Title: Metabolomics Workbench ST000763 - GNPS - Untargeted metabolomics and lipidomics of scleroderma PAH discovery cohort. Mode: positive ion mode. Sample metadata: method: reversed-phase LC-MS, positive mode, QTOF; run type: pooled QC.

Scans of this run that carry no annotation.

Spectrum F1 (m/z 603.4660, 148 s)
'320.189': 1
'321.210': 86
'323.271': 2
'339.225': 1
'542.238': 1
'603.464': 100

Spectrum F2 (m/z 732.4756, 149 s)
'184.070': 1
'489.353': 7
'525.177': 1
'549.387': 1
'549.416': 6
'581.240': 3
'613.348': 3
'613.369': 1
'614.172': 1
'614.186': 1
'637.296': 2
'637.327': 1
'659.309': 1
'672.368': 1
'672.422': 1
'673.405': 14
'714.426': 1
'715.510': 1
'732.473': 100

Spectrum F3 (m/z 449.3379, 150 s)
'59.063': 100
'389.239': 9
'403.353': 4
'413.325': 2
'413.351': 6
'431.349': 10
'431.365': 5

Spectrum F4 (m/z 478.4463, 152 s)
'88.077': 2
'88.114': 100
'425.347': 1
'478.446': 22

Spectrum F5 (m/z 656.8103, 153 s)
'337.027': 2
'338.034': 1
'339.027': 1
'393.084': 2
'394.097': 1
'469.120': 2
'470.114': 1
'525.179': 6
'526.184': 5
'527.186': 9
'581.247': 25
'582.244': 9
'583.248': 36
'584.248': 5
'616.172': 2
'637.305': 72
'638.307': 6
'639.180': 1
'639.311': 100
'640.312': 18
'648.300': 3
'654.332': 9
'656.807': 33

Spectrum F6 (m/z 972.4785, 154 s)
'525.175': 3
'581.244': 16
'637.305': 100
'638.312': 6
'654.333': 34
'655.337': 1
'972.481': 27

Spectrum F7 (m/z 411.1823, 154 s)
'81.069': 3
'88.112': 4
'111.044': 6
'128.952': 4
'133.067': 46
'133.082': 7
'150.029': 8
'151.025': 6
'157.096': 9
'159.074': 3
'195.120': 5
'196.125': 6
'197.126': 20
'197.143': 5
'198.126': 11
'198.139': 5
'243.099': 9
'282.169': 4
'310.169': 4
'310.228': 12
'350.988': 11
'393.344': 3
'393.371': 9
'394.288': 9
'394.302': 7
'394.337': 7
'394.349': 36
'411.177': 100

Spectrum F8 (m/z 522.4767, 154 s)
'86.100': 14
'88.114': 88
'104.110': 10
'132.135': 3
'184.072': 86
'224.169': 11
'239.157': 11
'242.286': 12
'265.210': 16
'345.272': 14
'392.365': 42
'434.178': 21
'449.164': 5
'469.394': 16
'487.417': 38
'504.339': 22
'504.421': 39
'505.422': 100

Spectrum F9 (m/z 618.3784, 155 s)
'88.075': 1
'88.114': 40
'119.086': 1
'337.236': 1
'338.235': 1
'339.253': 1
'340.256': 1
'397.195': 1
'397.209': 1
'411.183': 1
'531.273': 7
'559.168': 2
'616.389': 1
'618.377': 100

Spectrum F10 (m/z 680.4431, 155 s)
'133.087': 2
'184.075': 16
'186.071': 2
'376.317': 2
'495.412': 5
'579.464': 3
'581.243': 2
'620.175': 8
'620.277': 2
'621.307': 3
'627.484': 1
'637.303': 9
'638.294': 4
'638.328': 8
'643.293': 2
'650.324': 2
'659.295': 8
'663.453': 6
'663.486': 3
'680.450': 100

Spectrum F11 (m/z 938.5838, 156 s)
'119.085': 4
'133.066': 1
'195.124': 2
'263.130': 3
'307.118': 3
'391.343': 6
'397.198': 7
'408.370': 7
'411.180': 3
'531.273': 100
'548.298': 13
'637.297': 1
'659.293': 2
'803.397': 2
'938.587': 11

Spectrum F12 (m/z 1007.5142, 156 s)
'88.113': 4
'369.295': 9
'370.297': 9
'371.307': 5
'371.377': 1
'581.246': 13
'616.170': 6
'617.188': 8
'617.480': 2
'637.304': 100
'638.304': 4
'654.332': 23
'655.334': 1
'659.292': 3
'660.298': 2
'682.359': 1
'718.264': 2
'724.407': 82
'725.403': 2
'736.265': 1
'736.292': 1
'737.292': 2
'947.502': 11
'990.572': 1
'1007.519': 24

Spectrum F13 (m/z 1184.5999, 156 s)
'119.086': 3
'133.066': 1
'263.128': 2
'307.119': 2
'397.201': 6
'411.181': 3
'531.274': 100
'548.300': 10
'581.239': 1
'637.306': 11
'654.328': 5
'1184.598': 44

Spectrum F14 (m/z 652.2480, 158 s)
'184.072': 10
'185.080': 4
'261.115': 1
'321.211': 2
'322.223': 2
'361.154': 1
'553.346': 1
'579.228': 2
'592.229': 2
'592.253': 2
'593.131': 1
'635.289': 100
'635.473': 3
'637.305': 2

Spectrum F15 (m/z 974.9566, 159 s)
'581.236': 16
'582.245': 2
'584.388': 2
'637.305': 100
'637.351': 3
'638.310': 16
'639.282': 2
'639.320': 3
'640.294': 1
'654.331': 15
'654.362': 3
'655.348': 1
'656.339': 3
'657.260': 1
'657.318': 2
'659.287': 78
'660.283': 6
'914.629': 1
'966.453': 6
'974.957': 98

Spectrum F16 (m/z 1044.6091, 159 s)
'391.285': 7
'391.344': 1
'408.369': 2
'525.176': 1
'581.242': 9
'637.305': 100
'654.331': 49
'1044.604': 28

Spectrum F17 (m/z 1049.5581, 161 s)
'239.151': 1
'301.144': 1
'413.265': 47
'413.323': 5
'518.359': 1
'519.284': 1
'519.403': 27
'553.250': 7
'631.376': 1
'659.285': 34
'659.417': 2
'660.311': 1
'987.321': 1
'989.320': 2
'1018.404': 1
'1049.559': 100

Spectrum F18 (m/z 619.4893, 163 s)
'88.113': 17
'89.117': 3
'339.251': 8
'531.275': 1
'532.280': 3
'619.491': 100

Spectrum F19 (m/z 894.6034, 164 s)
'89.065': 3
'133.093': 3
'151.095': 34
'184.074': 3
'257.305': 6
'347.317': 44
'364.343': 100
'391.295': 3
'433.160': 3
'487.251': 3
'503.403': 3
'531.283': 16
'537.272': 3
'538.290': 2
'548.304': 4
'553.256': 61
'554.240': 3
'554.268': 11
'594.158': 2
'616.196': 7
'638.154': 7
'831.471': 3
'832.371': 3
'834.188': 3
'834.294': 7
'834.393': 6
'876.525': 5
'894.609': 50

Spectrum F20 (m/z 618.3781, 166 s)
'88.077': 1
'88.114': 48
'119.087': 1
'337.241': 1
'338.244': 1
'339.248': 1
'340.260': 1
'397.198': 1
'411.174': 1
'531.278': 7
'559.153': 1
'559.177': 1
'618.378': 100

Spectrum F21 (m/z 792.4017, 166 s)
'119.087': 13
'133.064': 6
'177.091': 14
'235.099': 3
'261.115': 12
'262.107': 2
'262.124': 3
'429.205': 2
'447.212': 15
'507.244': 16
'521.208': 2
'553.254': 16
'554.274': 5
'607.272': 4
'616.188': 4
'641.309': 62
'730.229': 6
'730.294': 6
'732.260': 6
'732.334': 4
'774.327': 4
'775.383': 29
'792.412': 100

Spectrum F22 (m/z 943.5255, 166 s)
'413.266': 15
'553.256': 100
'943.528': 42

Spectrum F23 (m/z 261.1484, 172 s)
'54.990': 1
'57.078': 1
'88.113': 12
'98.977': 100
'99.980': 11
'140.004': 16
'140.034': 2
'141.008': 15
'149.025': 4
'158.997': 16
'159.034': 11
'159.042': 7
'159.970': 4
'160.002': 16
'160.036': 13
'177.082': 11
'200.939': 5
'201.027': 12

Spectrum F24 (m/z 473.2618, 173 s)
'59.063': 14
'88.113': 5
'171.004': 1
'301.140': 6
'395.254': 2
'412.942': 1
'413.264': 100
'414.261': 5
'414.275': 5
'415.266': 4
'420.398': 4
'429.012': 2
'473.262': 83

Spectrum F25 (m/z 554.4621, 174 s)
'73.048': 2
'207.031': 9
'223.063': 23
'265.022': 1
'266.998': 19
'281.051': 20
'297.082': 6
'341.020': 4
'355.069': 64
'371.101': 100
'419.179': 2
'420.185': 6
'429.087': 2
'445.122': 3
'519.139': 6
'537.149': 9
'537.434': 5
'552.498': 1
'554.467': 13

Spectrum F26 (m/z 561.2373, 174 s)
'279.236': 1
'319.195': 1
'376.090': 1
'417.360': 1
'431.365': 1
'474.309': 1
'502.301': 1
'505.169': 1
'525.441': 2
'543.376': 1
'543.485': 3
'544.384': 1
'561.237': 100

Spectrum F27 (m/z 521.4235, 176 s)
'88.111': 8
'109.095': 3
'111.042': 3
'119.088': 3
'163.151': 2
'175.145': 2
'181.126': 4
'187.152': 3
'245.225': 3
'255.276': 16
'255.791': 3
'263.239': 12
'280.239': 5
'349.314': 7
'375.364': 6
'391.289': 7
'391.343': 7
'415.275': 8
'461.288': 5
'467.385': 13
'467.403': 4
'468.381': 13
'468.406': 10
'486.403': 5
'503.409': 28
'504.298': 15
'504.410': 63
'521.425': 100

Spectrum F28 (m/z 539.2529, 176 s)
'159.084': 10
'175.016': 4
'184.068': 4
'223.167': 7
'231.077': 6
'231.085': 4
'245.231': 4
'253.118': 3
'268.992': 4
'349.314': 4
'357.067': 15
'371.105': 9
'373.095': 7
'373.111': 13
'392.357': 14
'468.384': 17
'479.182': 4
'483.141': 7
'483.196': 6
'486.383': 4
'486.410': 8
'495.299': 8
'498.308': 4
'504.415': 35
'521.405': 9
'521.446': 5
'522.424': 100
'539.259': 53

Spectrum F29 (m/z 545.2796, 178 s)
'144.945': 1
'165.032': 3
'183.042': 15
'229.001': 33
'361.098': 2
'379.103': 10
'417.162': 1
'435.171': 100
'545.283': 49

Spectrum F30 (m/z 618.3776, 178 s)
'88.077': 1
'88.113': 44
'119.085': 1
'161.135': 1
'397.195': 1
'411.179': 1
'435.177': 1
'531.274': 9
'545.172': 1
'558.169': 1
'559.169': 3
'573.321': 1
'616.385': 1
'618.378': 100

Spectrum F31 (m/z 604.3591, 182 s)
'74.099': 6
'88.115': 12
'119.087': 2
'214.118': 1
'214.159': 7
'214.252': 2
'263.118': 1
'323.280': 5
'324.282': 7
'355.070': 1
'391.284': 1
'392.306': 1
'397.300': 1
'411.188': 1
'413.269': 7
'427.313': 2
'473.427': 1
'481.350': 1
'517.285': 1
'531.272': 7
'544.368': 3
'545.287': 2
'568.337': 1
'586.470': 2
'587.279': 1
'587.327': 25
'587.367': 2
'604.366': 100

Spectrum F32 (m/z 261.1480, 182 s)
'59.065': 6
'88.113': 7
'88.122': 7
'98.975': 100
'99.978': 22
'99.988': 4
'140.000': 42
'141.007': 38
'159.000': 63
'159.031': 54
'160.003': 35
'160.039': 35
'201.049': 28
'201.068': 45
'220.067': 24

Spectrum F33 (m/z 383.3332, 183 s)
'56.970': 1
'59.061': 1
'81.074': 2
'88.114': 2
'102.128': 1
'131.092': 2
'208.171': 2
'213.240': 1
'214.255': 3
'215.258': 2
'309.220': 2
'323.227': 100
'324.226': 4
'324.320': 2
'325.288': 5
'341.228': 3
'365.335': 1
'366.346': 4
'383.327': 71

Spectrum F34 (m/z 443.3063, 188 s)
'309.210': 25
'323.225': 100
'341.234': 2
'383.247': 16
'383.283': 4

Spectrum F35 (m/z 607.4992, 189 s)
'323.227': 100
'341.233': 2
'341.249': 1
'431.393': 2
'487.288': 1
'607.496': 100

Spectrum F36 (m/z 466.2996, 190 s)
'76.076': 3
'123.120': 2
'175.096': 5
'179.020': 3
'253.257': 9
'323.232': 4
'324.234': 18
'343.173': 3
'365.258': 5
'370.312': 5
'383.247': 2
'384.248': 6
'389.319': 2
'393.067': 2
'401.244': 4
'401.257': 3
'403.357': 7
'405.225': 6
'406.233': 21
'425.137': 5
'425.224': 3
'425.325': 6
'431.264': 100
'431.355': 14
'449.278': 21
'449.356': 3
'449.375': 11
'466.306': 99

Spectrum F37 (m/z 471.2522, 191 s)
'272.265': 1
'301.140': 1
'327.291': 3
'328.294': 21
'411.316': 1
'413.268': 20
'418.385': 1
'436.293': 10
'436.385': 2
'454.234': 1
'454.299': 5
'454.402': 1
'471.256': 100

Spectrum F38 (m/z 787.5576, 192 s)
'173.045': 1
'184.071': 3
'285.171': 1
'309.211': 3
'367.281': 2
'383.246': 3
'396.292': 1
'397.291': 17
'429.158': 2
'443.257': 54
'443.314': 1
'443.346': 8
'475.269': 2
'503.193': 4
'607.499': 3
'635.496': 1
'653.498': 1
'655.306': 1
'667.516': 9
'727.442': 5
'727.475': 2
'727.534': 11
'727.584': 1
'728.526': 2
'770.503': 1
'770.552': 1
'785.112': 1
'787.554': 100

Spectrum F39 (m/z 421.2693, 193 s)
'59.063': 3
'88.114': 3
'113.000': 23
'169.026': 82
'314.001': 7
'323.231': 3
'326.046': 6
'339.202': 19
'363.211': 3
'385.258': 3
'386.320': 6
'403.363': 9
'404.231': 4
'404.356': 6
'421.267': 100

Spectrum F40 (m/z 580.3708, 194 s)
'88.114': 12
'100.112': 7
'119.083': 5
'184.072': 5
'190.129': 10
'190.158': 7
'219.175': 100
'355.063': 10
'368.288': 5
'369.364': 5
'391.276': 5
'413.268': 5
'451.362': 13
'520.169': 4
'520.193': 4
'520.332': 10
'524.338': 16
'526.487': 8
'527.474': 17
'544.475': 18
'545.179': 14
'545.477': 49
'562.426': 5
'562.484': 69
'563.386': 8
'563.463': 8
'563.483': 21
'580.366': 69

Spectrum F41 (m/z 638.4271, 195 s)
'59.064': 15
'165.034': 1
'337.027': 1
'353.187': 1
'354.192': 1
'575.405': 1
'582.234': 1
'582.256': 1
'582.283': 3
'621.314': 2
'638.427': 100

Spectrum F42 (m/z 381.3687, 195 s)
'84.079': 19
'88.116': 54
'102.130': 73
'111.119': 29
'135.114': 32
'155.101': 15
'171.141': 16
'172.939': 20
'195.122': 55
'209.190': 22
'260.952': 26
'277.104': 20
'279.091': 15
'279.108': 15
'280.101': 82
'280.161': 15
'280.199': 17
'280.213': 15
'294.179': 26
'321.208': 100
'321.275': 44
'323.228': 27
'323.243': 16
'363.324': 25
'363.365': 52
'364.267': 17
'364.293': 29
'364.311': 48

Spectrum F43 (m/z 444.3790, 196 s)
'59.063': 37
'88.119': 1
'102.133': 2
'121.067': 3
'139.116': 1
'149.136': 1
'165.091': 1
'185.117': 13
'203.126': 1
'309.205': 1
'310.223': 2
'315.184': 12
'319.298': 1
'323.225': 5
'324.232': 20
'340.274': 2
'361.196': 2
'377.338': 2
'381.373': 4
'384.242': 2
'384.254': 4
'399.245': 3
'409.367': 5
'426.366': 1
'427.307': 11
'427.335': 1
'427.379': 11
'444.378': 100

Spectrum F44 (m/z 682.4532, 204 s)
'59.064': 11
'119.085': 12
'133.064': 12
'237.158': 4
'279.125': 4
'292.182': 4
'307.118': 4
'397.202': 10
'411.180': 5
'413.262': 4
'441.189': 4
'505.151': 6
'531.274': 29
'545.250': 3
'545.280': 2
'553.430': 2
'597.373': 3
'597.431': 4
'608.265': 17
'609.276': 2
'614.187': 8
'619.419': 6
'622.191': 28
'637.326': 9
'637.348': 7
'664.488': 6
'665.343': 64
'682.456': 100

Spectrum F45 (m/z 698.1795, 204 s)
'414.265': 1
'498.123': 1
'498.165': 2
'521.140': 11
'579.137': 2
'594.171': 18
'636.145': 1
'638.152': 100
'656.168': 7
'698.177': 51

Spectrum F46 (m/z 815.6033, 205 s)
'301.139': 1
'413.266': 100
'425.324': 20
'797.442': 1
'815.596': 49

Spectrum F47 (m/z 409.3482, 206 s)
'57.073': 2
'71.088': 3
'113.134': 3
'114.137': 1
'121.028': 2
'149.024': 100
'150.027': 49
'167.034': 14
'168.038': 8
'261.152': 1
'262.154': 4
'279.160': 6
'280.162': 9
'391.284': 2
'392.288': 86
'409.351': 55

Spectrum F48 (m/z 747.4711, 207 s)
'163.111': 2
'177.090': 7
'178.094': 3
'184.071': 2
'276.095': 6
'294.109': 4
'357.198': 2
'357.263': 2
'382.133': 2
'382.149': 1
'400.150': 7
'413.261': 3
'438.204': 7
'456.211': 3
'506.192': 43
'544.251': 2
'562.253': 39
'562.300': 1
'600.307': 5
'616.170': 3
'618.318': 100
'674.378': 39
'685.422': 3
'687.210': 2
'691.369': 2
'729.538': 2
'730.438': 27
'747.471': 71

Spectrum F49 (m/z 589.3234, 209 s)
'59.064': 13
'282.251': 1
'504.395': 1
'527.244': 1
'531.273': 1
'571.482': 1
'572.504': 1
'587.463': 1
'589.326': 100

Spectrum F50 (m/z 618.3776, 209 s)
'88.114': 20
'228.267': 1
'391.285': 1
'413.256': 1
'500.146': 1
'531.276': 2
'558.156': 1
'558.183': 1
'559.172': 6
'577.208': 1
'616.209': 1
'618.376': 100

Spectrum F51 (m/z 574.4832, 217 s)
'119.086': 1
'133.100': 2
'135.116': 2
'161.135': 1
'162.138': 2
'187.145': 2
'195.140': 1
'261.227': 2
'277.217': 17
'279.232': 16
'303.230': 1
'313.260': 1
'323.254': 2
'347.283': 1
'355.295': 2
'413.270': 2
'415.347': 1
'447.340': 3
'451.355': 4
'473.356': 8
'473.381': 2
'487.356': 2
'521.430': 4
'539.443': 10
'539.466': 1
'556.455': 2
'557.453': 72
'574.478': 100
